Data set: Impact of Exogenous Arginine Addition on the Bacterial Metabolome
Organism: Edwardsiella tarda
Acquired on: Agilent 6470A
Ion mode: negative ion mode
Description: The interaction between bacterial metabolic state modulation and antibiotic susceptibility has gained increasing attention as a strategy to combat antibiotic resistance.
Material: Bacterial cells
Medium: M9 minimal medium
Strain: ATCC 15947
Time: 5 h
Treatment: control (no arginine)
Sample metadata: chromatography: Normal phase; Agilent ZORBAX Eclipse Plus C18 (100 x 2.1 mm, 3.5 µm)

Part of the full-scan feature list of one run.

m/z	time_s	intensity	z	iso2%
129.974	535	2.0e6	-	-
524.299	535	1.9e6	-	-
609.316	535	1.5e6	-	-
574.238	535	5.8e5	-	-
180.972	535	5.1e6	-	-
551.310	535	1.3e6	-	-
617.231	535	1.2e6	-	-
592.325	535	1.2e6	-	-
481.055	536	3.2e6	-	-
178.962	536	9.8e5	-	-
419.221	536	6.8e5	-	-
607.337	536	6.8e5	-	-
120.317	536	2.9e6	-	-
899.468	536	1.5e6	-	-
603.341	536	1.3e6	-	-
396.280	536	8.6e5	-	-
469.256	537	4.8e6	1	-
659.466	537	2.6e6	-	-
485.278	537	2.2e6	-	-
120.565	537	2.1e6	-	-
668.241	537	1.7e6	-	-
120.318	537	1.4e6	-	-
108.768	537	9.6e5	-	-
120.568	537	8.9e5	-	-
489.222	537	4.7e6	-	-
421.251	537	4.6e6	-	-
481.459	537	4.1e6	1	-
536.262	537	3.0e6	-	-
133.922	537	2.1e6	-	-
484.431	537	1.9e6	-	-
439.247	537	1.7e6	-	-
478.114	537	1.6e6	-	-
398.592	537	1.6e6	-	-
436.255	537	1.3e6	-	-
601.255	537	1.2e6	-	-
227.266	537	1.2e6	-	-
577.325	537	1.2e6	-	-
522.233	537	9.8e5	-	-
950.477	537	9.4e5	-	-
451.247	537	9.4e5	-	-
130.971	537	6.3e5	-	-
167.010	538	5.4e6	-	-
946.543	538	5.2e6	1	23
395.734	538	1.9e6	-	-
579.306	538	1.6e6	-	-
515.289	538	1.5e6	-	-
573.330	538	1.5e6	-	-
137.000	538	8.3e5	-	-
951.546	538	5.4e6	-	-
106.917	538	3.0e6	-	-
509.252	538	3.0e6	-	-
915.549	538	1.8e6	-	-
394.702	538	1.7e6	-	-
1025.584	538	1.4e6	-	-
215.127	538	1.0e6	-	-
107.028	538	9.2e5	-	-
131.946	538	8.5e5	-	-
1325.791	539	3.7e6	1	25
134.893	539	1.5e6	-	-
525.282	539	1.4e6	-	-
464.118	539	2.9e6	-	-
323.189	539	9.5e5	-	-
529.303	540	5.7e6	1	-
478.258	540	5.3e6	-	-
462.297	540	3.3e6	-	-
464.394	540	2.8e6	-	-
395.068	540	5.3e6	-	-
463.621	541	3.3e6	-	-
196.037	541	2.6e6	-	-
253.140	541	2.1e6	-	-
116.094	541	1.4e6	-	-
140.010	541	1.0e6	-	-
422.266	541	4.5e6	-	-
464.930	541	2.5e6	-	-
116.324	541	2.4e6	-	-
363.194	541	2.3e6	-	-
479.260	541	2.0e6	-	-
467.048	541	1.7e6	-	-
232.398	541	1.4e6	-	-
421.314	542	3.2e6	-	-
224.838	542	2.7e6	-	-
232.391	542	2.7e6	-	-
116.571	542	2.2e6	-	-
466.466	542	2.0e6	-	-
232.642	542	1.6e6	-	-
890.534	542	1.5e6	-	-
461.532	542	1.3e6	-	-
103.397	542	4.6e6	-	-
253.291	542	2.5e6	-	-
103.509	542	1.1e6	-	-
221.636	542	1.0e6	-	-
253.224	543	5.1e6	-	-
1351.809	543	4.9e6	1	-
562.207	543	2.2e6	-	-
253.231	543	2.2e6	-	-
622.310	543	1.7e6	-	-
952.549	543	2.1e6	-	-
461.545	543	1.9e6	-	-
595.298	543	1.9e6	-	-
467.038	543	1.8e6	-	-
221.631	543	1.3e6	-	-
119.573	543	9.4e5	-	-
110.494	543	4.6e6	-	-
253.145	543	2.9e6	-	-
507.271	543	2.1e6	-	-
110.629	543	1.2e6	-	-
110.610	543	1.1e6	-	-
221.882	543	8.5e5	-	-
110.984	543	6.7e5	-	-
872.506	544	4.2e6	1	-
629.340	544	1.6e6	-	-
156.583	544	1.3e6	-	-
520.303	544	5.5e6	-	-
1091.617	544	3.2e6	1	-
224.833	544	2.0e6	-	-
519.166	545	1.3e6	-	-
908.504	546	5.6e6	1	-
829.464	546	3.0e6	1	-
534.270	546	1.9e6	-	-
409.226	546	1.5e6	-	-
105.563	546	1.4e6	-	-
418.870	546	1.3e6	-	-
423.622	546	1.3e6	-	-
105.810	546	1.3e6	-	-
422.085	546	4.8e6	-	-
583.352	546	3.9e6	1	-
326.187	546	2.6e6	-	-
1048.575	546	2.2e6	1	-
419.655	546	2.2e6	-	-
420.667	546	2.2e6	-	-
424.847	546	2.0e6	-	-
534.319	546	1.9e6	-	-
254.427	546	1.1e6	-	-
649.275	546	1.1e6	-	-
252.016	546	9.7e5	-	-
299.222	546	8.8e5	-	-
298.943	546	5.6e5	-	-
865.462	547	5.4e6	1	-
452.108	547	4.8e6	-	-
418.677	547	4.6e6	-	-
465.299	547	4.1e6	-	-
566.309	547	4.1e6	-	-
391.194	547	3.8e6	1	28
105.562	547	3.1e6	-	-
517.303	547	3.0e6	-	-
659.465	547	2.8e6	1	-
506.213	547	2.8e6	-	-
423.214	547	2.7e6	1	-
919.571	547	2.6e6	-	-
494.288	547	2.5e6	-	-
1339.808	547	2.0e6	-	-
564.330	547	1.9e6	-	-
625.198	547	1.9e6	-	-
436.254	547	1.4e6	-	-
395.368	547	1.3e6	-	-
558.212	547	1.2e6	-	-
512.287	547	1.2e6	-	-
546.281	547	1.0e6	-	-
422.177	547	1.0e6	-	-
105.812	547	8.7e5	-	-
479.195	547	8.1e5	-	-
327.179	547	7.8e5	-	-
693.187	547	6.8e5	-	-
453.298	547	3.8e6	-	-
580.325	547	3.0e6	1	-
588.254	547	2.5e6	-	-
463.208	547	2.4e6	-	-
579.304	547	2.2e6	-	-
224.838	547	1.8e6	-	-
113.323	547	1.4e6	-	-
117.935	547	8.5e5	-	-
455.171	548	3.6e6	-	-
449.414	548	3.5e6	-	-
848.505	548	2.2e6	-	-
609.316	548	1.5e6	-	-
109.087	548	1.5e6	-	-
118.926	548	1.1e6	-	-
242.943	548	9.7e5	-	-
121.028	548	9.5e5	-	-
363.193	548	8.3e5	-	-
253.237	548	6.3e5	-	-
113.072	548	5.5e6	-	-
896.505	548	4.8e6	1	-
557.210	548	4.5e6	-	-
421.308	548	4.2e6	-	-
592.324	548	2.8e6	1	-
101.932	548	2.4e6	-	-
144.922	548	1.9e6	-	-
421.145	548	1.9e6	-	-
927.547	548	1.5e6	-	-
537.254	548	1.4e6	-	-
115.896	548	8.6e5	-	-
129.974	548	7.2e5	-	-
920.575	548	6.9e5	-	-
524.297	549	1.9e6	-	-
294.182	549	1.9e6	-	-
526.313	549	1.2e6	-	-
577.325	549	1.1e6	-	-
248.960	549	4.4e6	-	-
174.955	549	2.4e6	-	-
